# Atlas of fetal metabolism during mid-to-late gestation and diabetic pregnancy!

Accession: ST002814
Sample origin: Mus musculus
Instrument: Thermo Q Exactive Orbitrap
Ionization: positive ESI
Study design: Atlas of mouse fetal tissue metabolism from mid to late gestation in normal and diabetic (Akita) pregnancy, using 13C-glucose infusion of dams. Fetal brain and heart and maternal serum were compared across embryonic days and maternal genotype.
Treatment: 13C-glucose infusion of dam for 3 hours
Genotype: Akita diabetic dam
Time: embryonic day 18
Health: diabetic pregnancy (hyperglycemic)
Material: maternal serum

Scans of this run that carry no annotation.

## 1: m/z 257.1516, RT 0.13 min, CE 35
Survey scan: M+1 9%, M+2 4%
'212.095': 100

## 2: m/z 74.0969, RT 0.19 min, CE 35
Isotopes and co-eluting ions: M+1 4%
'74.061': 4
'74.064': 1
'74.097': 100
'74.113': 2

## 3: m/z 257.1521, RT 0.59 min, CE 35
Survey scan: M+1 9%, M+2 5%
'194.137': 3
'212.095': 100

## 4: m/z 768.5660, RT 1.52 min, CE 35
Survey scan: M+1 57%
'57.071': 5
'184.073': 4
'263.046': 14
'319.108': 59
'375.171': 100

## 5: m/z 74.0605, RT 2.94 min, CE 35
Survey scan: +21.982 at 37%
'50.542': 94
'68.582': 100

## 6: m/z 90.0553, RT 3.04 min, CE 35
'57.926': 13
'58.979': 14
'66.079': 13
'72.081': 100
'73.097': 13

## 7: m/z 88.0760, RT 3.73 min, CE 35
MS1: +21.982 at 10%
'51.797': 19
'54.232': 18
'55.390': 17
'57.092': 17
'63.212': 19
'64.144': 19
'72.081': 100
'81.453': 22

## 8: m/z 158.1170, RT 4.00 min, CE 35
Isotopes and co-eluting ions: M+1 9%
'158.058': 1
'158.073': 1
'158.082': 1
'158.096': 2
'158.117': 100
'158.144': 1
'158.169': 2

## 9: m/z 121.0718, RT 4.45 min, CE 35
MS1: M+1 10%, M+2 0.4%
'61.040': 100

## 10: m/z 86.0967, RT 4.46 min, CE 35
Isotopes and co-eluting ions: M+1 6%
'50.087': 2
'53.468': 2
'54.459': 3
'69.070': 24
'69.558': 3
'76.493': 3
'77.809': 3
'80.298': 3
'81.133': 3
'86.097': 100

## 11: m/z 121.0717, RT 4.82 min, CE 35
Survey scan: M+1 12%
'61.040': 100

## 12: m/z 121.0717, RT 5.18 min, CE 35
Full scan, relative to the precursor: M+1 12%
'61.040': 100

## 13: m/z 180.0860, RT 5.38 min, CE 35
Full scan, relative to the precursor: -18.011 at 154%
'61.902': 32
'85.029': 69
'88.023': 47
'89.061': 56
'116.017': 100

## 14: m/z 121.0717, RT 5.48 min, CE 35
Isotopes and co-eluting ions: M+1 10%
'50.009': 81
'63.041': 99
'63.573': 89
'63.608': 91
'71.116': 88
'74.038': 100

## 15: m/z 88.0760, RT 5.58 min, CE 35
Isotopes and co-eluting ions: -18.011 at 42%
'56.800': 13
'57.292': 17
'60.497': 14
'60.792': 14
'72.081': 100
'76.483': 15

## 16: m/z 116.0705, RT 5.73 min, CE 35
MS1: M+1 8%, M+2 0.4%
'70.066': 100
'116.071': 46

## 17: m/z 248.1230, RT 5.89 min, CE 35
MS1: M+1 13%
'70.066': 18
'116.071': 100

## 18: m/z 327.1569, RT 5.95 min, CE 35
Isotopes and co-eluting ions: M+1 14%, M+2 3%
'212.094': 100

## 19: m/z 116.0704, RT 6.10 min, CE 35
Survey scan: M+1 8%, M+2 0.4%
'70.066': 100
'116.071': 50

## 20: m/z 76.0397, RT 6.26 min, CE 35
'72.674': 52
'76.040': 100

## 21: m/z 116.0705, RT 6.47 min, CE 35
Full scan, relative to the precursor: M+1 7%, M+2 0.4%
'70.066': 100
'116.071': 47

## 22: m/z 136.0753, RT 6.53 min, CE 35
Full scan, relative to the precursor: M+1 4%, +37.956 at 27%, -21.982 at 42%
'66.524': 68
'103.182': 100

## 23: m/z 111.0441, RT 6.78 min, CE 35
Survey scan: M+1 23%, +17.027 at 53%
'51.977': 4
'56.920': 5
'84.081': 7
'95.061': 100

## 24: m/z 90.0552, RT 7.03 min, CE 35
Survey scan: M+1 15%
'60.348': 3
'62.777': 3
'64.718': 3
'69.204': 3
'72.082': 10
'86.270': 3
'90.055': 100

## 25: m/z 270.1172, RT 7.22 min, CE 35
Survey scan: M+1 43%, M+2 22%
'90.055': 100

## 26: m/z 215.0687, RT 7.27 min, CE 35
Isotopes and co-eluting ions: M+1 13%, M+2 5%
'90.055': 100
'126.022': 22

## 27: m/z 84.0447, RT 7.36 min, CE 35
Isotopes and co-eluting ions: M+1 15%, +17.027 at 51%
'56.050': 13
'84.045': 100

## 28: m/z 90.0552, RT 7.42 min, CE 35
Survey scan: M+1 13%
'57.503': 6
'68.073': 7
'68.711': 7
'80.423': 7
'90.055': 100

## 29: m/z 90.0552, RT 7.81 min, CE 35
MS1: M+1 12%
'52.041': 8
'72.045': 13
'72.081': 38
'90.055': 100

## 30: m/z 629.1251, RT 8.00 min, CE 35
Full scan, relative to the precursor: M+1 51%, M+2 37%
'255.046': 5
'271.077': 6
'289.087': 8
'315.066': 100
'412.104': 5
'424.105': 5
'456.094': 7
'514.100': 18
'539.132': 3
'629.126': 22
